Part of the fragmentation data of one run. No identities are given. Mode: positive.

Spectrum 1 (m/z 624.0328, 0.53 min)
# m/e, relative abundance
289.9426, 12
331.9523, 15
351.9576, 13
393.9694, 26
413.9748, 19
415.9701, 18
455.9858, 24
475.9912, 30
477.9870, 43
540.0033, 123
541.0058, 15
558.0137, 36
622.0283, 1000
624.0312, 25

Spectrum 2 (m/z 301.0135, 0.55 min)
# m/e, relative abundance
107.0594, 109
108.0673, 231
109.0627, 37
110.0777, 20
132.0661, 19
134.0675, 22
136.9330, 20
143.0581, 29
156.0683, 23
158.0687, 36
159.0766, 95
159.0945, 20
160.0811, 20
168.0543, 26
169.0625, 139
170.0707, 40
179.9911, 27
184.0703, 33
185.0807, 595
186.0884, 1000
187.0910, 110
204.0304, 208
205.0332, 33
206.0287, 42
219.0410, 99
221.0565, 638
222.0592, 60
223.0541, 211

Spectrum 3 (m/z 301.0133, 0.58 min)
# m/e, relative abundance
107.0603, 64
108.0673, 223
109.0687, 29
120.0826, 21
130.0637, 40
144.0656, 28
146.0729, 28
158.0709, 40
159.0785, 51
160.0865, 28
168.0567, 30
169.0609, 44
170.0702, 58
171.0666, 29
181.0995, 32
184.0721, 37
185.0809, 490
186.0883, 1000
187.0922, 117
204.0309, 177
206.0273, 52
219.0430, 84
220.0459, 32
221.0568, 595
222.0599, 96
223.0540, 181
224.0562, 25
262.9726, 23

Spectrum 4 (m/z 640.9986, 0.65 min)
# m/e, relative abundance
150.9808, 164
192.9639, 133
197.1196, 123
202.0704, 117
223.0487, 141
243.0320, 166
255.9763, 121
259.9895, 117
262.0995, 123
299.9832, 127
341.2342, 119
371.9680, 137
379.0261, 117
381.0682, 117
388.9507, 113
440.9524, 125
482.9991, 125
518.0046, 160
539.9997, 156
548.1173, 146
564.0023, 125
582.0146, 214
582.1458, 172
583.0237, 121
602.0199, 1000
603.0289, 305
637.9832, 202
639.3849, 125

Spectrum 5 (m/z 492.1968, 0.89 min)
# m/e, relative abundance
152.0373, 76
170.0495, 131
172.0433, 1000
190.0534, 789
191.0581, 118
206.0686, 82
208.0641, 517
209.0709, 90
265.1221, 228
266.0284, 373
266.1253, 121
282.0642, 79
283.1310, 623
284.0397, 630
284.1375, 174
285.0477, 93
285.1267, 588
286.0533, 85
286.1288, 175
301.1417, 260
302.0494, 467
302.1415, 112
303.1380, 813
304.1498, 93
379.1121, 584
380.1176, 167
397.1252, 379
398.1236, 77

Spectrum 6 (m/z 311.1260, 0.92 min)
# m/e, relative abundance
114.0912, 370
120.9839, 130
133.0784, 103
141.0693, 94
146.0587, 114
150.0535, 313
152.0370, 761
153.0445, 94
159.0626, 144
170.0483, 537
186.0212, 324
186.9073, 92
187.1058, 94
188.0577, 573
190.0456, 92
197.0919, 93
198.0423, 1000
198.0946, 170
199.0458, 176
208.8574, 101
216.0538, 809
217.0510, 148
234.0633, 362
281.0915, 277
283.0925, 199
283.1259, 92
284.0977, 114
299.1015, 510

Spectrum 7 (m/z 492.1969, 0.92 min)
# m/e, relative abundance
152.0373, 244
170.0469, 187
172.0426, 1000
173.0472, 85
188.0575, 74
190.0533, 898
191.0560, 137
208.0648, 558
265.1205, 226
266.0277, 286
266.1229, 69
267.0385, 74
283.1302, 525
284.0391, 700
284.1320, 109
285.0409, 139
285.1268, 811
286.1301, 78
301.1410, 236
302.0514, 521
303.0538, 72
303.1368, 703
304.1421, 124
320.0640, 86
379.1124, 435
380.1155, 71
397.1260, 322
398.1242, 86

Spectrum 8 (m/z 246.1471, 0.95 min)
# m/e, relative abundance
74.9764, 49
97.0803, 53
113.9549, 50
114.0949, 49
123.8717, 56
133.0632, 207
136.0724, 1000
141.8683, 53
142.0698, 204
144.0779, 52
146.0650, 53
150.0167, 70
150.9664, 51
151.0740, 876
152.0363, 455
152.0753, 153
153.0814, 50
154.0840, 135
160.0812, 218
164.9046, 50
170.0485, 513
171.0500, 88
188.0577, 330
189.0566, 66
199.1117, 113
206.0698, 59
221.9976, 72
223.1143, 55

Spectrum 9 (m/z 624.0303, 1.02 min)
# m/e, relative abundance
269.9354, 11
289.9411, 10
331.9517, 21
351.9580, 13
393.9680, 35
413.9745, 18
415.9701, 22
455.9865, 25
475.9910, 33
477.9868, 53
540.0041, 114
541.0063, 18
558.0131, 48
622.0280, 1000
624.0305, 24

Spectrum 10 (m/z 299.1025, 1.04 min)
# m/e, relative abundance
97.9892, 190
109.1039, 110
114.0891, 215
133.0637, 218
136.0582, 108
142.0701, 195
151.0734, 1000
152.0358, 417
156.9833, 121
160.0798, 110
169.0142, 108
170.0467, 285
186.0176, 199
187.0288, 152
190.8822, 110
197.0221, 231
199.1090, 116
205.0427, 121
213.0025, 112
221.0584, 110
223.0786, 116
229.0950, 110
230.0196, 116
231.0123, 123
261.2605, 119
281.0879, 215
282.0976, 179
299.1006, 168

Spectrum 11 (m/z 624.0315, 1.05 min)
# m/e, relative abundance
289.9420, 12
331.9529, 16
351.9574, 15
393.9684, 36
413.9752, 20
415.9695, 19
455.9844, 30
475.9930, 32
477.9877, 43
540.0048, 121
541.0054, 19
558.0128, 37
622.0285, 1000
624.0317, 22

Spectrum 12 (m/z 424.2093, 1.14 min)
# m/e, relative abundance
114.0936, 17
138.9689, 12
141.0056, 11
152.0372, 56
170.0483, 69
188.0581, 78
198.0424, 989
199.0462, 98
206.0690, 19
216.0528, 1000
217.0560, 89
218.0560, 22
220.0430, 11
234.0636, 273
235.0662, 24
262.1430, 12
280.0854, 14
283.0901, 11
283.1306, 31
284.1318, 11
301.1421, 17
309.1218, 13
311.1251, 263
311.1965, 12
312.1284, 45
313.1214, 18
329.1360, 61
333.1971, 12

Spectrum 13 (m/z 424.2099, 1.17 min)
# m/e, relative abundance
151.8983, 12
152.0375, 39
170.0469, 53
185.0883, 12
188.0573, 50
198.0424, 1000
199.0440, 74
200.0478, 19
205.9524, 12
209.0930, 12
216.0178, 13
216.0528, 824
217.0558, 79
218.0471, 13
227.0777, 14
234.0636, 302
235.0637, 39
236.0659, 14
283.1308, 19
284.1413, 16
301.1411, 13
311.1262, 245
312.1306, 36
313.1280, 15
313.2064, 13
321.2062, 14
329.1373, 40
358.2049, 14

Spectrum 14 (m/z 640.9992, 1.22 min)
# m/e, relative abundance
165.1829, 99
214.9976, 90
291.9474, 119
316.9488, 96
328.4066, 95
331.9471, 103
361.9745, 96
375.0607, 90
392.3572, 98
429.9762, 99
431.9953, 91
445.2122, 98
455.9813, 101
456.9824, 101
476.8378, 91
494.2080, 91
504.2408, 93
511.0482, 111
518.0030, 242
540.0010, 176
541.0140, 90
562.0041, 191
582.0135, 119
602.0217, 1000
603.0297, 289
604.0282, 162
622.0308, 111
637.9777, 158

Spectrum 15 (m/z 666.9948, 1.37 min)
# m/e, relative abundance
125.9911, 113
183.2081, 89
211.9278, 85
243.1746, 96
257.9743, 118
289.1757, 87
334.1008, 123
337.9120, 99
353.9563, 90
355.9712, 85
357.0483, 92
373.9505, 89
397.2347, 89
415.9704, 85
487.1759, 90
502.9424, 89
519.9795, 92
539.9982, 217
548.1640, 90
558.0128, 89
571.4572, 89
582.0197, 135
602.0149, 123
603.0392, 106
622.0197, 1000
623.0278, 87
624.0477, 138
633.1678, 84

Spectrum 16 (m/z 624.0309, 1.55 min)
# m/e, relative abundance
289.9403, 11
331.9520, 17
351.9580, 14
393.9685, 31
413.9739, 20
415.9701, 22
455.9847, 27
475.9910, 30
477.9872, 51
540.0037, 132
541.0057, 15
558.0140, 38
622.0285, 1000
624.0306, 26

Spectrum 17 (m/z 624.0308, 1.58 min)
# m/e, relative abundance
331.9512, 18
351.9581, 15
393.9680, 33
413.9746, 23
415.9705, 16
455.9850, 27
457.9820, 10
475.9907, 29
477.9866, 47
540.0040, 130
541.0058, 16
558.0140, 49
622.0287, 1000
624.0303, 24

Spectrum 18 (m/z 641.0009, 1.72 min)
# m/e, relative abundance
167.9988, 140
186.9262, 123
228.9715, 126
268.9305, 105
278.9778, 119
288.9898, 107
292.9059, 111
304.8504, 113
317.1079, 105
352.0181, 128
372.0311, 163
375.1238, 126
453.7965, 109
455.9897, 136
497.2305, 119
510.2709, 125
520.9999, 125
540.0067, 176
556.1605, 115
562.0038, 130
562.0387, 111
566.1335, 109
582.0178, 151
584.0083, 109
597.9803, 171
602.0194, 1000
603.0300, 186
638.9781, 117

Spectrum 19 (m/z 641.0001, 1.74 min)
# m/e, relative abundance
104.9704, 64
212.9118, 70
246.9272, 74
287.9567, 63
294.9369, 67
309.1132, 73
319.7754, 63
332.9382, 69
365.2212, 64
435.9930, 63
473.9381, 64
478.9668, 101
498.0042, 79
517.3041, 78
521.9968, 82
526.0619, 67
540.0016, 82
541.9964, 76
559.3997, 67
562.0018, 89
582.0109, 175
586.2826, 71
597.9734, 68
599.9559, 65
602.0201, 1000
603.0227, 105
620.9827, 68
637.9657, 63

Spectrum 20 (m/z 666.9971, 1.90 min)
# m/e, relative abundance
120.0781, 154
289.9381, 116
313.1699, 118
332.1344, 145
357.2324, 145
411.0807, 120
435.9714, 125
437.9980, 152
455.9840, 118
477.9867, 154
489.9658, 150
513.8467, 129
519.9908, 166
533.6572, 116
540.0089, 283
540.0776, 129
541.0137, 138
558.0151, 193
566.7957, 116
602.0259, 404
604.0647, 138
619.5618, 122
622.0257, 1000
622.1671, 134
623.0131, 129
623.0945, 131
623.1392, 175
657.0215, 156

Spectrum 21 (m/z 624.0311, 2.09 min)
# m/e, relative abundance
289.9415, 12
331.9530, 20
351.9580, 14
393.9687, 34
413.9753, 20
415.9702, 19
455.9854, 24
475.9908, 33
477.9874, 47
540.0044, 111
541.0071, 16
558.0140, 40
622.0286, 1000
624.0322, 24

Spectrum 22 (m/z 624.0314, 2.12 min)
# m/e, relative abundance
289.9416, 11
331.9519, 18
351.9580, 17
393.9679, 36
413.9750, 16
415.9696, 16
455.9855, 23
475.9914, 30
477.9876, 47
540.0040, 125
541.0061, 16
558.0137, 42
622.0283, 1000
624.0302, 24

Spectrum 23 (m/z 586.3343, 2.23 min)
# m/e, relative abundance
129.1038, 390
139.0039, 166
157.0971, 268
158.1001, 149
185.0892, 216
185.1628, 502
201.1213, 176
213.1581, 722
238.1146, 322
246.1779, 307
285.0699, 156
300.1877, 266
341.1573, 172
345.1691, 220
349.6915, 151
395.9838, 151
436.7551, 239
437.2372, 338
443.3308, 149
452.1424, 149
459.2131, 224
475.9847, 174
480.2565, 330
481.2600, 156
517.2996, 174
558.0140, 1000
559.0142, 274
582.2777, 162

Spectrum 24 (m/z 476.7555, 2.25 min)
# m/e, relative abundance
102.0556, 169
110.0710, 971
129.1009, 295
130.0841, 368
147.1129, 185
155.0823, 253
164.1164, 350
166.0595, 663
167.0637, 147
176.1166, 156
199.1085, 317
209.1396, 432
220.1064, 543
223.1534, 548
227.0995, 192
237.1312, 1000
238.1351, 166
240.1311, 279
251.1489, 472
258.1401, 732
276.1521, 439
328.1446, 208
350.2145, 424
352.1974, 196
356.1381, 304
380.1891, 158
387.1788, 189
427.2232, 166

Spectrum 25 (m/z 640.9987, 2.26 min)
# m/e, relative abundance
122.0202, 141
215.9838, 139
222.9033, 131
233.0683, 149
268.9891, 124
281.1267, 127
315.9904, 129
318.0608, 165
328.0211, 139
337.2026, 137
354.9556, 167
373.0055, 145
384.1594, 124
387.2004, 124
397.0921, 131
422.9577, 124
431.8835, 139
435.9869, 135
440.7647, 157
455.9782, 204
517.9991, 186
521.9940, 177
529.3085, 124
585.7918, 124
586.8892, 157
602.0164, 1000
622.0277, 149
632.3428, 159

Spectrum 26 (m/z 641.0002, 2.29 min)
# m/e, relative abundance
126.0246, 95
137.0818, 88
147.1127, 88
169.0940, 142
203.0636, 108
206.9770, 94
242.0322, 115
273.1257, 88
279.1074, 93
317.9900, 108
364.1181, 99
369.2064, 98
372.8674, 90
385.6765, 95
398.6742, 109
410.7061, 101
423.8904, 99
455.9867, 124
517.9955, 105
540.0187, 98
562.0190, 105
582.0104, 253
602.0176, 1000
603.0201, 157
619.9579, 105
622.0362, 108
637.9656, 106
641.0032, 95

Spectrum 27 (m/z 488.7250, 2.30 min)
# m/e, relative abundance
101.0729, 106
112.0859, 146
120.0796, 1000
121.0858, 234
127.0486, 108
141.1045, 126
158.0914, 188
169.1284, 148
170.0984, 145
173.0528, 163
175.1143, 146
177.0981, 293
191.1172, 122
195.1126, 99
203.1155, 129
213.0806, 105
219.1062, 124
226.1529, 160
255.1411, 330
293.1492, 97
296.0954, 97
299.1542, 101
326.1762, 124
333.1678, 101
343.2072, 307
359.1157, 225
407.8871, 110
458.2334, 121

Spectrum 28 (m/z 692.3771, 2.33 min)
# m/e, relative abundance
102.0548, 163
112.0375, 137
129.1002, 161
141.1016, 446
169.0964, 864
195.0743, 224
213.0838, 389
222.1229, 129
240.1324, 870
241.0802, 415
241.1368, 249
275.2094, 148
311.1670, 227
316.1090, 128
324.1147, 154
332.1410, 132
342.1270, 1000
343.1311, 239
360.1374, 154
408.2180, 128
413.1658, 345
426.2321, 160
431.1759, 158
477.9857, 140
479.2554, 272
583.3491, 188
602.0231, 277
622.0256, 233

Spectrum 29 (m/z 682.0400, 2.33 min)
# m/e, relative abundance
141.1011, 488
169.0956, 501
195.0732, 229
199.1090, 206
212.1354, 231
213.0867, 442
213.1508, 206
240.1327, 975
241.0773, 308
241.1371, 200
266.1444, 222
267.1180, 247
275.2089, 240
276.2126, 193
283.1752, 268
311.1679, 583
316.1138, 313
337.1815, 240
342.1293, 1000
343.1325, 231
360.1397, 501
382.2045, 211
412.2062, 229
413.1712, 234
414.1696, 433
532.8240, 202
594.3168, 326
622.0215, 564

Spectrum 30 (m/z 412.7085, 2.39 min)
# m/e, relative abundance
95.0586, 243
110.0700, 477
119.0489, 163
129.1013, 290
130.0482, 172
136.0766, 297
141.0644, 154
148.0596, 165
159.0908, 165
164.1173, 156
166.0592, 427
185.1282, 193
187.1060, 260
209.1362, 249
212.1402, 165
220.1059, 326
226.1546, 171
227.1055, 184
237.1330, 1000
238.1346, 204
251.1476, 618
284.1646, 178
290.1601, 304
306.1920, 149
350.2161, 359
351.2180, 212
362.1762, 159
380.1924, 153

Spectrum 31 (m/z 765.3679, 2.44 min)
# m/e, relative abundance
110.0695, 1000
175.1173, 455
181.1049, 418
195.0744, 440
209.1015, 379
238.1227, 269
241.0799, 409
266.1281, 287
280.1353, 273
337.1979, 915
342.1294, 446
365.1892, 326
367.1693, 337
408.2286, 823
413.1638, 267
436.2328, 385
479.2619, 291
488.2786, 322
540.0009, 300
602.0161, 346
651.8038, 335
652.3113, 457
652.7985, 273
677.9601, 289
715.8325, 339
716.3284, 263
745.3990, 315
765.3674, 632

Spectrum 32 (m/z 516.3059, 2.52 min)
# m/e, relative abundance
110.0706, 281
120.0795, 198
129.1008, 456
130.0480, 652
140.1004, 292
141.0658, 190
147.0734, 469
169.1327, 194
173.1267, 1000
185.0935, 235
188.1402, 219
197.0736, 192
197.1290, 196
201.1228, 312
212.1163, 198
216.1293, 323
228.1770, 188
242.1403, 254
246.1500, 265
254.1496, 223
269.1344, 250
271.1129, 233
272.1606, 250
273.1470, 204
285.1671, 248
341.1737, 254
356.1902, 188
410.2508, 190

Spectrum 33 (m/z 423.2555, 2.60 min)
# m/e, relative abundance
110.0698, 156
117.0684, 188
120.0802, 237
129.1017, 451
130.0843, 160
136.0758, 182
145.0587, 466
147.1119, 505
157.0949, 214
157.1325, 197
173.1268, 771
175.1100, 197
181.0820, 233
185.1273, 454
201.1218, 1000
202.1230, 251
212.0980, 155
226.1189, 159
240.1310, 197
244.1294, 163
256.1662, 186
260.1976, 159
261.1941, 161
272.1580, 718
273.1615, 267
331.2326, 237
343.1956, 314
402.2709, 256

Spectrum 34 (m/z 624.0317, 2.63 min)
# m/e, relative abundance
289.9407, 11
331.9510, 20
351.9579, 13
393.9686, 27
413.9745, 16
415.9699, 16
455.9854, 25
457.9800, 11
475.9907, 28
477.9872, 46
540.0038, 125
541.0054, 17
558.0131, 36
622.0281, 1000
624.0310, 25

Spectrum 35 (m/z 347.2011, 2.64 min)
# m/e, relative abundance
73.0797, 87
110.0705, 157
110.0881, 91
114.0949, 80
120.0781, 161
135.0668, 100
139.1089, 78
143.1211, 77
167.0506, 93
169.0991, 93
169.1301, 80
170.0897, 100
172.9019, 75
175.9708, 80
207.0084, 75
212.9795, 88
216.9049, 80
226.0811, 76
227.1084, 93
237.0544, 102
255.1565, 78
255.8841, 82
272.0852, 83
275.1299, 120
285.0816, 86
298.1476, 89
327.1648, 83
347.2019, 1000

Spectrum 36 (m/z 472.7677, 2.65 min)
# m/e, relative abundance
101.0691, 217
120.0795, 299
131.1165, 114
143.1164, 252
158.0911, 278
169.1328, 737
171.1132, 147
172.1071, 132
175.1173, 398
197.1259, 128
203.1172, 155
214.1532, 161
215.1126, 273
217.1310, 207
230.1262, 135
231.1116, 238
232.1390, 256
242.1467, 276
245.1265, 168
248.1381, 130
259.1745, 120
271.1745, 125
276.1326, 139
314.1813, 136
331.2054, 245
411.2314, 315
428.2581, 1000
429.2630, 266

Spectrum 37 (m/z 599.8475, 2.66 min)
# m/e, relative abundance
110.0704, 479
120.0641, 333
120.0787, 1000
129.1014, 417
136.0735, 324
143.1165, 550
155.0784, 275
157.0939, 349
171.1112, 501
184.0734, 316
185.0914, 272
201.0876, 327
203.0777, 281
219.1503, 316
255.1453, 341
267.1146, 305
272.1636, 311
273.1621, 308
283.1649, 360
295.1494, 501
312.1471, 308
324.2109, 286
327.2188, 292
353.1826, 300
376.1871, 360
441.2690, 447
441.7641, 360
515.7974, 297

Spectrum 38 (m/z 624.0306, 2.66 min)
# m/e, relative abundance
289.9413, 13
331.9517, 20
351.9571, 10
393.9685, 29
413.9743, 19
415.9709, 17
455.9856, 24
475.9913, 34
477.9865, 51
540.0034, 129
541.0053, 12
558.0138, 35
622.0284, 1000
624.0297, 24

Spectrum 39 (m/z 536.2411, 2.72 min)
# m/e, relative abundance
110.0694, 956
120.0782, 649
129.0997, 255
130.0489, 187
136.0733, 958
147.0744, 350
156.0085, 666
159.0745, 185
166.0581, 233
174.0878, 204
192.0992, 251
197.0964, 261
207.1213, 254
225.0961, 277
235.1152, 664
237.1198, 1000
251.1200, 897
252.1264, 194
253.1369, 230
257.1360, 194
265.1137, 233
283.1389, 223
285.0156, 551
369.6667, 225
382.1438, 195
382.1828, 223
497.2095, 298
498.2509, 193

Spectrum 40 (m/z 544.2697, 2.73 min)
# m/e, relative abundance
110.0691, 193
120.0783, 510
129.1002, 201
130.0827, 173
147.1084, 323
156.0082, 473
158.0925, 439
171.1079, 204
175.0830, 165
181.0947, 216
186.0891, 220
199.1070, 229
203.1132, 995
204.1176, 165
207.1111, 179
231.1073, 194
248.1549, 487
267.1120, 1000
268.1142, 230
282.1395, 267
285.0147, 381
295.1035, 379
326.1825, 172
344.1884, 243
359.1828, 209
446.2525, 881
447.2531, 175
512.2707, 194

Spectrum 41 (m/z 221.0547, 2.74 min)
# m/e, relative abundance
44.9998, 49
107.0589, 218
107.0774, 53
108.0670, 365
109.0701, 62
118.0273, 45
122.0562, 52
134.0743, 45
135.0416, 88
139.0024, 64
156.0063, 108
158.0203, 50
158.0654, 80
159.0708, 69
163.0775, 48
167.9567, 125
169.0589, 97
169.0896, 45
170.0644, 85
181.9947, 45
184.0714, 83
185.0781, 1000
185.9254, 47
185.9701, 107
186.0857, 919
186.1396, 51
219.0353, 78
221.0561, 336

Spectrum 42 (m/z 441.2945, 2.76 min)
# m/e, relative abundance
116.0676, 346
117.0693, 72
120.0758, 24
130.1042, 16
139.0055, 20
156.0079, 24
156.0705, 15
157.1669, 23
184.0676, 20
184.0885, 17
185.1593, 1000
186.1622, 117
187.1621, 17
195.0878, 14
199.1736, 93
207.1153, 15
213.1532, 739
214.1566, 91
215.1600, 16
229.1475, 235
230.1497, 31
235.1067, 15
255.1106, 25
278.0990, 16
281.2128, 19
323.1716, 15
329.1519, 16
439.2150, 17

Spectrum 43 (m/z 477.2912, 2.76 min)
# m/e, relative abundance
110.0663, 104
120.0778, 108
129.0967, 169
147.1065, 97
154.1582, 93
155.0752, 500
156.0069, 106
166.0821, 106
175.1109, 94
183.1416, 228
187.0680, 107
199.1744, 663
200.1312, 90
218.1422, 287
227.1669, 242
228.1648, 159
256.1200, 292
279.1129, 305
281.0970, 96
284.1163, 1000
285.1160, 95
307.6684, 148
322.9581, 115
331.2338, 98
369.2033, 248
397.1909, 215
398.1923, 89
450.2195, 95

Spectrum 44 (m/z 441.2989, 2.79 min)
# m/e, relative abundance
110.9771, 93
116.0676, 503
120.0812, 137
127.0823, 122
129.0995, 196
140.0683, 87
140.1036, 95
151.1086, 108
157.1170, 132
159.1191, 125
173.9759, 85
177.0928, 88
185.1613, 1000
185.9877, 88
186.1616, 147
199.1779, 111
201.1158, 188
213.1555, 955
214.1618, 91
229.1509, 164
230.1538, 122
247.1244, 91
255.1092, 125
256.0117, 79
277.1053, 87
279.1142, 128
328.2065, 99
381.1786, 104

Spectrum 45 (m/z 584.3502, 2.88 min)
# m/e, relative abundance
111.0802, 220
129.0514, 218
129.1022, 260
130.0876, 256
137.0576, 272
147.1112, 538
155.0817, 498
173.0914, 294
184.1031, 224
197.1286, 716
212.1049, 486
215.1373, 1000
216.1368, 306
218.1473, 675
225.1214, 397
230.1090, 250
243.1323, 242
284.1224, 770
285.1285, 284
295.1517, 248
300.1543, 476
307.6767, 339
369.2061, 246
389.2282, 274
397.2069, 292
558.0139, 490
582.3168, 315
582.8233, 438

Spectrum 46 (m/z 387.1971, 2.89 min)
# m/e, relative abundance
114.0934, 117
116.0781, 119
122.0290, 197
123.0399, 319
129.1023, 192
137.0563, 173
139.0740, 175
158.0745, 117
165.0487, 130
173.1294, 123
177.0971, 202
179.1023, 272
181.0810, 273
182.0933, 127
183.0617, 711
195.1000, 359
197.0776, 234
223.0900, 217
247.0742, 150
247.9381, 114
251.1186, 186
255.1169, 1000
256.1169, 445
263.1104, 116
346.1970, 137
357.1442, 191
385.2207, 162
387.1978, 306

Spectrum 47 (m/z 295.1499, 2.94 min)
# m/e, relative abundance
115.9660, 132
117.9602, 150
123.0401, 246
123.0788, 448
124.9935, 127
133.0637, 204
135.1145, 139
137.0446, 1000
143.0569, 134
145.0586, 184
150.0615, 124
160.0080, 119
163.0748, 117
165.0525, 172
172.0856, 112
181.0820, 287
191.1019, 136
207.9916, 187
227.0967, 127
235.1267, 223
237.1103, 218
238.0043, 134
248.1502, 124
265.0978, 132
280.0447, 112
292.1818, 124
293.1986, 112
295.1470, 132

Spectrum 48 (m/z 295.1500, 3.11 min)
# m/e, relative abundance
105.0703, 181
111.9815, 119
117.9616, 147
119.0831, 126
123.9888, 164
125.1024, 115
133.0641, 244
135.0461, 107
139.0672, 149
156.0666, 112
159.1139, 104
163.0751, 113
165.0875, 136
179.1037, 361
179.9932, 556
183.0951, 106
184.0916, 122
193.1628, 118
198.0060, 122
207.9883, 1000
221.0780, 205
223.0937, 377
225.9974, 127
226.0406, 106
235.1253, 112
237.9987, 712
264.1147, 109
265.1009, 194

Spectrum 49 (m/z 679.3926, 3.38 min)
# m/e, relative abundance
102.0654, 567
103.0366, 814
117.0883, 148
124.0773, 871
131.0664, 333
133.0837, 1000
144.0740, 187
146.0907, 554
151.0593, 403
159.0464, 172
163.0926, 162
166.0875, 518
168.1044, 334
173.0772, 275
175.0925, 227
177.1081, 679
188.0977, 150
190.1138, 168
203.0701, 245
210.1138, 179
219.1084, 181
221.1301, 412
225.0841, 185
235.1093, 168
247.0920, 213
305.1612, 169
323.1639, 151
379.1821, 144

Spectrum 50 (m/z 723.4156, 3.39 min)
# m/e, relative abundance
102.0664, 489
103.0364, 369
117.0904, 148
124.0780, 357
133.0829, 1000
134.0878, 113
144.0728, 197
146.0896, 185
147.0622, 106
159.0447, 97
160.0423, 92
166.0858, 194
168.1038, 210
173.0730, 85
175.0892, 95
177.1069, 590
178.1089, 89
179.0984, 87
190.1149, 89
195.0868, 162
199.1190, 87
203.0767, 148
210.1121, 218
219.1153, 98
221.1329, 165
235.1138, 125
247.0943, 115
265.1613, 93

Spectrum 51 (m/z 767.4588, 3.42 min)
# m/e, relative abundance
102.0669, 749
103.0394, 322
111.0727, 313
117.0904, 196
124.0809, 705
133.0857, 867
137.0602, 282
144.0734, 280
146.0925, 296
147.1128, 211
155.0941, 287
168.1044, 1000
177.1109, 638
178.1160, 347
184.0697, 311
190.1223, 267
199.0894, 198
206.7770, 202
207.7864, 191
211.1503, 191
221.1377, 351
226.1106, 193
235.7893, 191
247.0993, 402
249.1094, 193
271.2173, 320
375.1926, 313
673.3400, 220

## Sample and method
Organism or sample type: Homo sapiens
Instrument: maXis
Preparation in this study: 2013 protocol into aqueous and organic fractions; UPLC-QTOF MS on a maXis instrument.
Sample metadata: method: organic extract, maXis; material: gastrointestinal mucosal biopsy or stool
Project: Human dataset
Repository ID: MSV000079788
